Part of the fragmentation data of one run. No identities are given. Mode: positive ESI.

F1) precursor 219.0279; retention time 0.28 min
88.0364 / 62; 104.1078 / 136; 144.1016 / 39; 145.1064 / 49; 161.0710 / 64; 162.9539 / 36; 200.1315 / 72; 202.0697 / 56; 202.1160 / 51; 202.1924 / 41; 219.0275 / 999

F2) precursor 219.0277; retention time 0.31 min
76.0408 / 262; 90.0537 / 251; 122.0617 / 100; 129.1010 / 123; 144.1030 / 112; 157.0652 / 123; 184.0582 / 100; 184.1030 / 223; 200.1331 / 234; 201.0962 / 140; 202.0182 / 134; 202.0705 / 413; 204.0882 / 156; 219.0279 / 999

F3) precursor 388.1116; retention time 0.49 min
84.0437 / 101; 130.0514 / 378; 170.0263 / 66; 177.0344 / 84; 208.0632 / 115; 231.0432 / 109; 313.0877 / 62; 346.0898 / 289; 355.0739 / 56; 370.0995 / 517; 371.1012 / 63; 379.0562 / 76; 379.1058 / 999; 380.1082 / 73

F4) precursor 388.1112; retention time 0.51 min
84.0429 / 67; 130.0513 / 409; 140.0151 / 86; 142.0333 / 105; 164.0672 / 93; 177.0330 / 173; 182.0815 / 79; 208.0580 / 132; 231.0455 / 95; 307.0781 / 84; 346.0895 / 303; 370.0987 / 673; 379.1086 / 999; 380.1073 / 170

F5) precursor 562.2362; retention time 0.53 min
132.1021 / 94; 137.0452 / 109; 212.1299 / 43; 220.0834 / 47; 230.1392 / 248; 231.1421 / 41; 248.1463 / 28; 258.1325 / 179; 269.0936 / 36; 276.1448 / 904; 277.1476 / 152; 294.1084 / 46; 294.1548 / 999; 295.1596 / 97

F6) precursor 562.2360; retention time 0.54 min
132.1029 / 48; 137.0462 / 100; 159.0287 / 32; 161.0701 / 34; 212.1305 / 33; 230.1406 / 301; 231.1445 / 43; 248.1502 / 69; 258.1317 / 187; 276.1447 / 999; 277.1464 / 95; 294.1184 / 36; 294.1555 / 815; 295.1556 / 55

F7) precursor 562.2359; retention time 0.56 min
127.0401 / 29; 132.1019 / 59; 137.0458 / 104; 230.1403 / 175; 231.1405 / 35; 248.1498 / 54; 258.1345 / 143; 259.1374 / 33; 269.0897 / 34; 276.1445 / 778; 277.1499 / 65; 294.1552 / 999; 295.1566 / 83

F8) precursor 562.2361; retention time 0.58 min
127.0396 / 22; 132.1022 / 56; 137.0483 / 40; 145.0502 / 25; 152.0583 / 23; 161.0691 / 34; 212.1255 / 45; 230.1410 / 194; 248.1518 / 70; 258.1341 / 246; 276.1446 / 912; 277.1491 / 101; 294.1554 / 999; 295.1587 / 123

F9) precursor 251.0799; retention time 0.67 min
136.0617 / 999; 137.0475 / 166; 138.0514 / 29; 161.0659 / 21; 170.0823 / 25; 214.9917 / 21; 232.0808 / 31; 232.1560 / 65; 234.1006 / 48

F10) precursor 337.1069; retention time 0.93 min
97.0244 / 112; 103.0392 / 130; 124.0738 / 90; 130.0577 / 109; 136.0614 / 93; 137.0630 / 93; 209.0132 / 118; 219.0243 / 109; 235.0846 / 87; 255.0696 / 143; 263.9444 / 87; 317.0767 / 109; 324.0851 / 115; 337.1049 / 999

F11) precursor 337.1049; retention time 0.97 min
128.0390 / 103; 159.0696 / 110; 185.0184 / 90; 186.0493 / 107; 201.0872 / 113; 249.0174 / 113; 290.1157 / 110; 297.8799 / 87; 308.9998 / 97; 312.1629 / 93; 332.2215 / 103; 335.1071 / 90; 335.1484 / 120; 337.1024 / 999

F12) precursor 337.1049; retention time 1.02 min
130.0549 / 87; 131.0046 / 75; 136.0589 / 134; 170.0835 / 87; 174.0214 / 84; 206.0358 / 106; 227.0033 / 93; 255.0404 / 112; 294.1759 / 100; 317.0675 / 81; 319.1250 / 87; 327.1865 / 78; 328.9854 / 128; 337.1046 / 999

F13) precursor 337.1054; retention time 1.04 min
138.0909 / 80; 141.0230 / 100; 151.0062 / 88; 189.0126 / 111; 206.0977 / 92; 212.0181 / 100; 244.9594 / 96; 245.0306 / 127; 253.0401 / 135; 272.0729 / 111; 292.0694 / 123; 318.1732 / 92; 335.1249 / 88; 337.1016 / 999

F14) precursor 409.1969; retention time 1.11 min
79.0498 / 84; 136.0638 / 266; 137.1363 / 123; 148.0619 / 81; 166.9828 / 90; 215.1396 / 96; 298.0948 / 111; 309.0896 / 90; 346.0966 / 96; 379.0748 / 87; 390.1452 / 81; 407.1562 / 108; 407.1950 / 108; 409.1983 / 999

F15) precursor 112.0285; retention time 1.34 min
93.0215 / 131; 99.5313 / 131; 104.5293 / 131; 112.0289 / 999

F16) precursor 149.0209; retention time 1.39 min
85.0305 / 144; 95.0470 / 60; 127.0395 / 117; 131.0007 / 80; 132.0997 / 84; 149.0209 / 999

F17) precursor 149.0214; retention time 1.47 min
84.9639 / 106; 88.9475 / 85; 90.9469 / 126; 122.0199 / 102; 127.0416 / 146; 130.9635 / 65; 132.0058 / 207; 133.0349 / 122; 149.0198 / 999

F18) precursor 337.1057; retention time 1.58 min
91.0383 / 98; 131.0016 / 88; 131.9500 / 109; 181.1284 / 98; 182.9969 / 144; 191.0168 / 119; 210.0523 / 95; 228.0696 / 91; 229.0413 / 133; 239.0386 / 91; 244.9613 / 88; 309.0269 / 137; 335.1745 / 116; 337.1048 / 999

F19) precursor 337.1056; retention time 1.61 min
111.0707 / 71; 161.1315 / 87; 204.9598 / 101; 217.0639 / 94; 221.0321 / 175; 241.0793 / 104; 244.9585 / 111; 279.0600 / 84; 289.9802 / 81; 290.0416 / 94; 313.0845 / 81; 319.2817 / 74; 330.0311 / 77; 337.1054 / 999

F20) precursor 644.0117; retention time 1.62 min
205.1005 / 100; 206.1037 / 86; 274.0142 / 83; 293.0832 / 93; 306.9982 / 93; 342.1289 / 76; 372.8734 / 126; 400.0613 / 103; 447.2450 / 83; 503.2114 / 80; 505.0417 / 76; 537.9133 / 73; 630.2906 / 73; 644.0136 / 999

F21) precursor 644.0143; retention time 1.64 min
299.9768 / 69; 323.1879 / 69; 331.0788 / 72; 337.1074 / 63; 345.0223 / 78; 356.1324 / 93; 380.0298 / 81; 404.9458 / 57; 422.0067 / 90; 429.0561 / 114; 542.1013 / 57; 553.1025 / 63; 592.5541 / 60; 644.0121 / 999

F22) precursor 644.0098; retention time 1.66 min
155.1792 / 105; 192.0480 / 87; 281.0109 / 105; 285.9972 / 130; 352.9332 / 97; 418.9731 / 87; 497.0799 / 105; 502.2173 / 105; 516.5826 / 79; 526.4443 / 90; 550.4615 / 87; 553.1190 / 79; 561.0431 / 79; 644.0089 / 999

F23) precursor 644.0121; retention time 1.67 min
144.9600 / 105; 172.0564 / 140; 198.9926 / 96; 210.1093 / 145; 293.9257 / 105; 396.1700 / 101; 410.1315 / 110; 416.9439 / 110; 431.0327 / 118; 465.0712 / 210; 483.0977 / 110; 501.9681 / 105; 516.1298 / 136; 644.0043 / 999

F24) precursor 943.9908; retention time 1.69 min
136.0631 / 69; 245.0504 / 66; 280.2317 / 72; 329.0853 / 69; 363.9770 / 92; 455.1028 / 58; 469.9467 / 78; 524.6961 / 69; 581.1550 / 109; 684.9770 / 78; 705.9995 / 60; 736.0510 / 81; 852.1576 / 81; 943.9867 / 999

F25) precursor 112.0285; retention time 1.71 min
90.0123 / 100; 91.5170 / 112; 112.0289 / 999

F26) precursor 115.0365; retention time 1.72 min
87.0420 / 105; 97.0496 / 109; 115.0361 / 999

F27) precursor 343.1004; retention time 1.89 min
123.0552 / 133; 130.9983 / 118; 136.0617 / 383; 249.0245 / 180; 267.0744 / 109; 271.0368 / 133; 290.0757 / 109; 300.0987 / 118; 313.2030 / 137; 315.0581 / 109; 315.0842 / 109; 324.1367 / 114; 327.0184 / 128; 343.1035 / 999

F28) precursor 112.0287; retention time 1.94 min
90.0155 / 115; 93.0183 / 44; 99.5302 / 112; 104.5289 / 90; 112.0270 / 999

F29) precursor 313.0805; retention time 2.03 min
149.0099 / 257; 149.0606 / 517; 157.0187 / 113; 167.0221 / 183; 206.0432 / 124; 221.0340 / 408; 237.0332 / 113; 239.0455 / 999; 240.0454 / 124; 241.0436 / 117; 255.1461 / 144; 269.0364 / 97; 275.0579 / 113; 293.1183 / 105

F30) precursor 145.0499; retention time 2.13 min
84.9588 / 100; 86.0948 / 131; 99.0433 / 108; 114.9661 / 71; 122.0201 / 91; 125.9855 / 111; 128.0427 / 88; 145.0504 / 999

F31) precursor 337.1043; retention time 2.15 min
135.9351 / 77; 187.0315 / 114; 223.9910 / 114; 262.9909 / 109; 266.1394 / 104; 266.9076 / 154; 272.0063 / 91; 277.1136 / 77; 290.1202 / 82; 291.0339 / 104; 298.8436 / 82; 307.0996 / 154; 320.0399 / 109; 337.1066 / 999

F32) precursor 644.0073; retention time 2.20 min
149.0105 / 138; 428.1915 / 87; 455.3994 / 143; 472.9760 / 92; 477.9991 / 87; 503.0862 / 180; 527.0273 / 92; 530.4899 / 115; 541.0286 / 184; 552.9281 / 157; 557.5690 / 143; 561.1206 / 124; 635.5845 / 92; 644.0081 / 999

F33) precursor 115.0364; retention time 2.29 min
84.0116 / 118; 115.0342 / 999

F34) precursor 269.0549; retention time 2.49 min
111.1146 / 98; 137.0572 / 107; 165.0045 / 68; 177.0050 / 612; 178.0160 / 83; 195.0174 / 999; 196.0231 / 145; 207.0281 / 77; 216.9778 / 77; 221.0300 / 120; 223.0574 / 154; 239.0380 / 90; 252.0066 / 92; 267.1333 / 86

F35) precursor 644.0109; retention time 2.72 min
115.0419 / 132; 188.0591 / 84; 221.0669 / 73; 229.0691 / 87; 274.9937 / 77; 315.0155 / 104; 359.0605 / 118; 451.5196 / 111; 502.4130 / 87; 518.1204 / 77; 537.0488 / 94; 599.1060 / 77; 599.6411 / 84; 644.0070 / 999

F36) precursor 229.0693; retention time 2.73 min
129.0731 / 65; 130.9966 / 48; 141.9655 / 81; 157.9888 / 55; 159.0325 / 46; 173.0398 / 70; 175.0385 / 120; 197.0484 / 55; 201.0093 / 102; 208.9753 / 57; 209.0632 / 74; 219.2153 / 52; 227.0352 / 44; 229.0710 / 999

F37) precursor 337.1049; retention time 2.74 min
158.0848 / 107; 167.0256 / 170; 174.9381 / 125; 188.9218 / 107; 191.0063 / 152; 196.0247 / 174; 216.0448 / 152; 229.1009 / 116; 254.0780 / 120; 291.0082 / 85; 300.1070 / 116; 308.9445 / 85; 335.0840 / 107; 337.1028 / 999

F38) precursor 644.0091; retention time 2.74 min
201.0806 / 113; 295.0709 / 89; 328.1127 / 81; 399.2574 / 109; 400.9220 / 105; 405.9821 / 81; 461.0767 / 81; 461.9798 / 85; 498.2488 / 109; 514.9293 / 97; 532.9637 / 105; 554.9371 / 93; 580.9718 / 101; 644.0111 / 999

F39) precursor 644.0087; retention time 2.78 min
152.0170 / 102; 220.0514 / 141; 262.9188 / 89; 305.0428 / 92; 367.9947 / 138; 409.6613 / 105; 434.1281 / 82; 438.4655 / 69; 443.0736 / 72; 460.8113 / 72; 514.1122 / 85; 557.9521 / 105; 642.2604 / 79; 644.0078 / 999

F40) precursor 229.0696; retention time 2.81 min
124.0278 / 595; 131.0712 / 523; 131.9755 / 381; 144.9544 / 619; 155.0348 / 999; 156.0304 / 761; 167.0214 / 333; 178.0455 / 595; 187.0375 / 523; 191.0361 / 761; 206.9786 / 381; 207.0234 / 785; 207.9687 / 666; 213.0415 / 595

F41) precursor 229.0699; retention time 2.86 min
112.0239 / 74; 116.0721 / 156; 119.9406 / 82; 127.0391 / 77; 142.9322 / 94; 154.9845 / 74; 175.0400 / 91; 179.9848 / 91; 186.9660 / 71; 201.0529 / 116; 202.0155 / 68; 209.0751 / 94; 214.0612 / 88; 229.0674 / 999

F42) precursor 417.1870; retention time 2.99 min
86.0975 / 234; 148.1143 / 604; 149.1130 / 189; 162.0914 / 171; 175.1216 / 269; 176.1089 / 213; 333.1411 / 395; 337.1802 / 175; 345.1411 / 255; 363.1607 / 206; 381.1690 / 866; 399.1810 / 999; 400.1703 / 213; 417.1904 / 611

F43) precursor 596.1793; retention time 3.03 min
127.0384 / 999; 128.0412 / 111; 136.0638 / 218; 208.0633 / 132; 238.0749 / 167; 271.0816 / 808; 272.0875 / 197; 274.0935 / 176; 305.0792 / 111; 330.0675 / 87; 414.1267 / 114; 433.1447 / 160; 462.1045 / 125; 596.1774 / 424

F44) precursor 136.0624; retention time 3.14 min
119.0351 / 178; 136.0632 / 999

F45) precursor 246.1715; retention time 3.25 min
85.0274 / 119; 115.0338 / 48; 126.0360 / 82; 131.0547 / 69; 158.0926 / 87; 159.0910 / 55; 171.0938 / 92; 182.1299 / 90; 187.0060 / 63; 187.0958 / 188; 191.0257 / 74; 210.0140 / 122; 229.1382 / 50; 246.1738 / 999

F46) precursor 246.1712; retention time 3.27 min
85.0274 / 910; 86.0965 / 123; 124.9929 / 118; 136.8717 / 123; 187.0957 / 497; 198.9752 / 133; 200.0656 / 113; 201.0796 / 226; 204.9981 / 133; 211.1260 / 123; 212.0983 / 123; 215.0493 / 128; 228.0345 / 221; 246.1724 / 999

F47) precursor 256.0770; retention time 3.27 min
112.0507 / 999; 130.9992 / 89; 164.9127 / 93; 177.1093 / 148; 182.0281 / 89; 182.9984 / 89; 186.0410 / 124; 201.0717 / 101; 227.0568 / 97; 233.0773 / 132; 237.1550 / 93; 238.1208 / 124; 240.0954 / 93; 249.1008 / 155

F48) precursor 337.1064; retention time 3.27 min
126.0592 / 192; 129.1022 / 204; 144.0785 / 109; 178.0336 / 98; 207.0096 / 102; 210.0758 / 124; 241.0145 / 98; 244.8974 / 143; 247.0378 / 106; 260.1551 / 117; 291.1012 / 106; 327.1316 / 102; 335.0807 / 113; 337.1047 / 999

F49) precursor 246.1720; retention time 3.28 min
85.0274 / 233; 87.0988 / 41; 107.0469 / 39; 124.0851 / 37; 147.0443 / 43; 149.0613 / 59; 159.0874 / 49; 162.0745 / 45; 187.0837 / 57; 188.0991 / 90; 190.1293 / 44; 218.0066 / 40; 237.0494 / 40; 246.1713 / 999

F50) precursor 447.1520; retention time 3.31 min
102.0533 / 164; 127.0388 / 999; 140.1111 / 148; 141.0561 / 250; 162.0220 / 161; 205.0910 / 145; 225.0731 / 210; 233.1306 / 127; 279.1450 / 204; 285.0939 / 266; 407.1199 / 145; 444.9874 / 198; 445.1695 / 145; 445.2283 / 263

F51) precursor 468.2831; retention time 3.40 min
127.0368 / 63; 129.1076 / 93; 155.0772 / 65; 169.1306 / 80; 179.9698 / 67; 197.1285 / 221; 198.1311 / 61; 272.1599 / 381; 303.0412 / 55; 307.0768 / 119; 369.2190 / 240; 370.2176 / 99; 377.0104 / 65; 468.2833 / 999

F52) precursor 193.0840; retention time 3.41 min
84.9590 / 86; 117.0908 / 76; 131.0040 / 80; 134.0598 / 211; 146.9742 / 59; 164.9883 / 83; 176.0137 / 55; 193.0817 / 999

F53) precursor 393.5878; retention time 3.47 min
119.0376 / 74; 127.0393 / 88; 136.0369 / 82; 136.0620 / 999; 137.0633 / 136; 172.0892 / 70; 175.0899 / 62; 178.0737 / 51; 243.0900 / 132; 297.1104 / 55; 334.0941 / 56; 341.1223 / 164; 348.0748 / 467; 359.1413 / 87

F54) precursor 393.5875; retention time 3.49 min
99.0137 / 50; 127.0408 / 108; 136.0620 / 999; 178.0744 / 46; 198.0840 / 53; 216.0753 / 52; 230.1384 / 52; 232.0792 / 50; 243.0897 / 187; 258.1425 / 48; 341.1240 / 112; 348.0729 / 204; 359.1376 / 63; 391.0962 / 64

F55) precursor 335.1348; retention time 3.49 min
84.0426 / 148; 127.0390 / 999; 150.0634 / 301; 151.0919 / 173; 154.1136 / 178; 173.0545 / 153; 173.0828 / 591; 253.1078 / 189; 286.1492 / 214; 295.1106 / 153; 311.1042 / 184; 325.0925 / 158; 328.6951 / 194; 333.1854 / 270

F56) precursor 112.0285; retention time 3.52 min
84.0138 / 120; 88.0206 / 167; 89.0037 / 87; 93.0174 / 277; 99.0176 / 107; 108.9518 / 57; 112.0290 / 999

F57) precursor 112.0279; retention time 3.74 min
90.0120 / 101; 91.9831 / 55; 93.0203 / 416; 99.0190 / 227; 106.0259 / 88; 112.0291 / 999

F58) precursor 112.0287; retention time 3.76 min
93.0229 / 290; 98.0048 / 44; 112.0287 / 999

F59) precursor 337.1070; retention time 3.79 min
129.1096 / 88; 140.0053 / 85; 151.0950 / 91; 206.1378 / 121; 229.1457 / 88; 246.1270 / 88; 247.0909 / 96; 283.1176 / 88; 284.0775 / 83; 290.1600 / 94; 302.0997 / 127; 318.1244 / 105; 335.1780 / 99; 337.1039 / 999

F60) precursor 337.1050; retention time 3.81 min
116.0673 / 140; 149.0134 / 75; 191.0066 / 61; 194.0798 / 54; 195.0665 / 52; 201.1401 / 67; 204.0710 / 86; 204.8746 / 63; 210.0752 / 56; 211.1433 / 52; 232.1161 / 59; 247.0369 / 67; 335.1224 / 140; 337.1043 / 999

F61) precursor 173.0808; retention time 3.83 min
126.0384 / 237; 127.0404 / 529; 128.0132 / 124; 128.0435 / 104; 129.0697 / 124; 132.0949 / 134; 145.0465 / 257; 150.0128 / 504; 151.0610 / 114; 173.0809 / 999

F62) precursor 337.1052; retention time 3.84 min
127.0430 / 85; 136.0612 / 85; 184.1004 / 88; 224.0850 / 82; 239.1506 / 97; 293.0856 / 106; 308.0056 / 85; 309.0841 / 85; 321.2108 / 91; 333.1098 / 88; 333.2163 / 115; 335.1034 / 115; 335.2028 / 115; 337.1068 / 999

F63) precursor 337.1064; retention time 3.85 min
130.0011 / 111; 136.0784 / 111; 138.0937 / 84; 141.0534 / 108; 144.0116 / 84; 195.0571 / 97; 210.1391 / 97; 214.9165 / 111; 227.1650 / 95; 254.0707 / 116; 271.0880 / 92; 319.2236 / 122; 335.1661 / 89; 337.1036 / 999

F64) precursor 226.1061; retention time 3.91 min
126.0344 / 41; 131.0048 / 157; 145.0414 / 75; 149.0087 / 64; 155.0484 / 75; 163.0833 / 168; 169.1234 / 94; 185.0776 / 56; 205.9884 / 135; 206.0721 / 127; 207.0416 / 97; 208.1360 / 109; 226.1026 / 999

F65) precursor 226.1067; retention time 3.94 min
95.0482 / 71; 100.9902 / 58; 105.0328 / 46; 115.0320 / 63; 154.0878 / 51; 162.0887 / 53; 163.9448 / 56; 175.0427 / 129; 187.0372 / 48; 196.1017 / 66; 207.1435 / 56; 208.0982 / 56; 209.0383 / 56; 226.1042 / 999

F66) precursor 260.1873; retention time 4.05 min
86.0333 / 120; 131.0033 / 370; 144.9700 / 81; 149.0121 / 84; 167.0329 / 111; 184.9903 / 169; 190.0875 / 93; 195.1230 / 87; 201.1111 / 223; 202.9987 / 114; 204.9913 / 153; 223.0485 / 551; 224.0468 / 132; 260.1880 / 999

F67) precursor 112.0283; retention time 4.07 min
88.0222 / 72; 93.0179 / 141; 99.0171 / 229; 109.0370 / 88; 112.0277 / 999

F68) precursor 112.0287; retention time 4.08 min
88.9511 / 93; 93.0170 / 187; 98.0101 / 91; 99.0109 / 146; 99.0205 / 234; 102.0317 / 76; 112.0279 / 999

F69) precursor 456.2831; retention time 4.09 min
110.0731 / 138; 120.0777 / 170; 157.9606 / 122; 246.2417 / 131; 250.0727 / 157; 260.0864 / 154; 297.1985 / 247; 325.1865 / 295; 330.1179 / 160; 345.1194 / 118; 392.3813 / 150; 444.9063 / 125; 451.5227 / 125; 456.2825 / 999

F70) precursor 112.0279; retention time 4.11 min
84.0156 / 115; 88.0231 / 142; 90.0136 / 165; 93.0227 / 339; 94.0222 / 115; 99.0202 / 142; 102.9345 / 78; 103.0782 / 55; 103.1222 / 55; 107.0135 / 115; 112.0279 / 999

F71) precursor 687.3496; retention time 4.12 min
146.0634 / 58; 216.1204 / 55; 272.1717 / 46; 385.2615 / 58; 401.4481 / 41; 449.2262 / 47; 524.2205 / 43; 527.3751 / 45; 639.7225 / 47; 681.5917 / 47; 683.8127 / 49; 685.0676 / 69; 685.8198 / 74; 687.3480 / 999

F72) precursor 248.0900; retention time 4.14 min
130.0641 / 40; 132.0835 / 37; 144.0797 / 21; 146.0612 / 40; 159.0906 / 103; 188.0430 / 35; 188.0725 / 144; 192.0910 / 20; 201.1054 / 178; 205.0743 / 19; 205.0988 / 29; 229.0985 / 57; 230.1172 / 18; 248.0895 / 999

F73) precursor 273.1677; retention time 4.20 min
110.0582 / 106; 115.9693 / 98; 124.0139 / 135; 131.0081 / 130; 162.9777 / 139; 191.1411 / 94; 209.0312 / 147; 209.0607 / 135; 237.0527 / 135; 237.9920 / 106; 240.1285 / 102; 255.0742 / 102; 265.1240 / 110; 273.1677 / 999

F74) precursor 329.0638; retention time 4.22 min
105.0206 / 82; 105.0435 / 135; 148.1140 / 82; 149.0604 / 143; 178.9783 / 91; 207.0703 / 99; 212.0843 / 110; 245.0859 / 91; 258.0665 / 91; 273.1394 / 145; 292.1299 / 82; 313.0132 / 88; 327.1580 / 91; 329.0646 / 999

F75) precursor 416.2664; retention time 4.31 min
98.0570 / 75; 173.1287 / 56; 196.0501 / 71; 219.1403 / 85; 227.0278 / 56; 268.0375 / 64; 319.0417 / 68; 321.1773 / 133; 324.0338 / 69; 329.1513 / 64; 370.1530 / 73; 374.0558 / 73; 414.2345 / 60; 416.2652 / 999

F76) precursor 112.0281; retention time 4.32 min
75.0414 / 48; 79.0191 / 106; 84.0187 / 92; 88.0234 / 89; 93.0180 / 368; 97.0214 / 99; 99.0198 / 399; 112.0295 / 999

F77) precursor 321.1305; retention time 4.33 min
103.0433 / 73; 129.0645 / 82; 162.9773 / 87; 177.0097 / 76; 228.9828 / 101; 232.0790 / 79; 235.0031 / 125; 246.1405 / 90; 251.0119 / 79; 266.0370 / 95; 269.0262 / 84; 289.0662 / 82; 308.0293 / 122; 321.1284 / 999

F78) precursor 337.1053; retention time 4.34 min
131.0707 / 119; 149.0060 / 119; 155.1490 / 119; 210.1159 / 129; 220.1334 / 119; 228.9975 / 114; 239.9904 / 109; 255.0718 / 193; 256.0646 / 143; 263.0518 / 119; 315.1602 / 114; 335.0992 / 119; 335.1419 / 242; 337.1037 / 999

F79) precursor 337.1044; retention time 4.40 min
97.1011 / 96; 127.0348 / 89; 149.0081 / 105; 155.9088 / 129; 157.1014 / 79; 226.1075 / 86; 253.0578 / 92; 259.0194 / 86; 264.9976 / 99; 290.0686 / 105; 319.1393 / 82; 335.0229 / 155; 335.1182 / 122; 337.1063 / 999

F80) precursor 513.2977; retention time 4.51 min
132.0483 / 153; 198.0974 / 161; 235.1221 / 183; 267.1635 / 209; 273.8469 / 157; 388.2972 / 244; 399.3400 / 157; 426.9812 / 170; 436.2388 / 157; 467.7437 / 166; 505.5982 / 153; 508.0850 / 192; 510.5391 / 161; 513.2996 / 999

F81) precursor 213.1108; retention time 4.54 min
124.0407 / 136; 127.0412 / 209; 143.9989 / 259; 153.1319 / 136; 162.0044 / 82; 188.9751 / 54; 194.0774 / 86; 213.1109 / 999

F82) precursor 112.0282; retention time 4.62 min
74.9965 / 77; 81.0119 / 85; 84.0181 / 95; 90.0157 / 60; 93.0202 / 297; 99.0219 / 167; 109.0195 / 82; 112.0271 / 999

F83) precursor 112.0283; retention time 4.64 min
84.0105 / 78; 88.0223 / 43; 93.0055 / 90; 93.0208 / 185; 99.0206 / 188; 112.0285 / 999

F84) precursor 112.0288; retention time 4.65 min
75.0090 / 81; 79.0144 / 105; 84.0166 / 90; 93.0198 / 439; 97.0023 / 84; 99.0186 / 238; 100.0146 / 90; 100.0345 / 67; 108.0257 / 113; 109.0189 / 90; 112.0268 / 999

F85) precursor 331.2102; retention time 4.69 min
132.0808 / 82; 149.0606 / 302; 157.1033 / 107; 176.1053 / 85; 186.9908 / 76; 227.0732 / 88; 245.1545 / 91; 258.9534 / 85; 279.1905 / 95; 315.1308 / 104; 321.1456 / 107; 321.1951 / 110; 329.1924 / 91; 331.2096 / 999

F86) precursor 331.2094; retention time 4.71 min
141.0005 / 32; 149.0578 / 179; 155.0010 / 31; 161.9575 / 36; 167.0262 / 28; 167.0605 / 27; 203.0622 / 34; 207.1071 / 30; 222.0386 / 26; 293.0983 / 33; 298.6812 / 47; 329.1599 / 32; 329.1876 / 69; 331.2110 / 999

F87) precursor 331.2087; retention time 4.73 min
149.0596 / 314; 187.1169 / 61; 188.8581 / 68; 206.0932 / 75; 237.0833 / 56; 238.0111 / 54; 257.1012 / 63; 301.1012 / 58; 305.0238 / 58; 324.6528 / 68; 329.0719 / 51; 329.1187 / 100; 329.1935 / 191; 331.2106 / 999

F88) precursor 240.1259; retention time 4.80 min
82.0622 / 72; 94.0633 / 57; 110.0595 / 155; 111.0634 / 102; 120.0811 / 77; 131.0775 / 56; 138.0527 / 250; 139.0606 / 83; 148.1107 / 217; 149.0121 / 56; 194.1181 / 999; 195.1243 / 177; 222.1131 / 338; 231.0576 / 54

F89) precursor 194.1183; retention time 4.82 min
82.0608 / 109; 84.9535 / 72; 94.0639 / 69; 110.0590 / 144; 113.0639 / 55; 131.0024 / 59; 138.0558 / 109; 147.1152 / 42; 152.0397 / 67; 165.0619 / 45; 169.9714 / 59; 175.1467 / 45; 177.0548 / 64; 194.1163 / 999

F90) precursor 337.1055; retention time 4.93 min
99.0658 / 44; 108.0872 / 56; 144.0573 / 56; 212.1269 / 65; 249.1536 / 51; 250.0747 / 54; 255.0116 / 75; 262.1039 / 47; 263.0067 / 49; 303.1905 / 82; 315.9379 / 49; 319.1274 / 103; 330.1357 / 44; 337.1077 / 999

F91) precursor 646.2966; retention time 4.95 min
500.2204 / 89; 501.2151 / 51; 518.2294 / 104; 519.2360 / 75; 536.2410 / 97; 554.2455 / 999; 555.2539 / 226; 556.2486 / 86; 572.2546 / 388; 573.2641 / 104; 574.2606 / 66; 595.2767 / 42; 636.5333 / 55; 646.2977 / 232

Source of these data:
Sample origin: Mus musculus
Instrument: maXis
This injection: treatment: poly I:C, Streptococcus; material: liver
Title: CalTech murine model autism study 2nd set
